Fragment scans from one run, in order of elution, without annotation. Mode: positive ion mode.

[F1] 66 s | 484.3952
50-100%:
467.372	431.351	449.364
10-50%:
403.355	413.338	88.113	327.201
0-10%:
421.370	389.340	395.336	133.085	177.113	385.347	333.276

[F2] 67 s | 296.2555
50-100%:
149.023
10-50%:
279.158	296.256	205.085
0-10%:
121.028

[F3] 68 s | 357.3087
50-100%:
340.173	59.063	357.308	284.119
10-50%:
256.964	321.244	227.042	341.105	228.051	340.215	341.085	339.017	95.092	322.270

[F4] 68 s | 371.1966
50-100%:
371.201	59.062
10-50%:
275.285
0-10%:
353.207	354.260	353.266	129.051	268.260	185.126	311.032	185.139	197.104	111.040	289.146

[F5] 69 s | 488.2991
50-100%:
415.210
10-50%:
488.295	471.353	471.284	119.085	417.369	435.377	453.409	471.313
0-10%:
135.082	133.068	74.095	282.246	281.255

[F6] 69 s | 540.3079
50-100%:
540.307
10-50%:
481.232	274.275	487.370
0-10%:
487.396	505.388	459.400	477.410	104.107	482.325	523.400	469.370	523.369	277.220

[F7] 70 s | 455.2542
50-100%:
455.253
10-50%:
59.063
0-10%:
119.085	401.338	223.162	437.364	419.340	335.151	391.345	279.135	133.063	397.200

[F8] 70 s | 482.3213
50-100%:
482.322
10-50%:
184.073	447.347	465.358
0-10%:
429.338	401.341	464.321	383.328	411.322	279.230	405.335	125.000	104.105	299.258

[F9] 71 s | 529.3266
50-100%:
529.326
10-50%:
512.396	494.391
0-10%:
59.060	458.368	350.307	274.274	476.376	448.395	516.334	512.275	476.400	469.149	456.288

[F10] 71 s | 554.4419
50-100%:
519.403	537.411
10-50%:
501.389	554.438	483.378
0-10%:
465.369	389.341	496.325	391.287	223.170	536.380	379.280	373.275	389.273

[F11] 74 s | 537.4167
50-100%:
537.414
10-50%:
519.402	502.399	501.390	520.406	520.238	483.383
0-10%:
403.366	389.340	484.382	465.362	466.367	406.306	479.203

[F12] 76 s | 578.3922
50-100%:
520.338
10-50%:
578.393	184.073
0-10%:
502.327

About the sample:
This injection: method: QTOF positive mode; run type: pooled QC
Study: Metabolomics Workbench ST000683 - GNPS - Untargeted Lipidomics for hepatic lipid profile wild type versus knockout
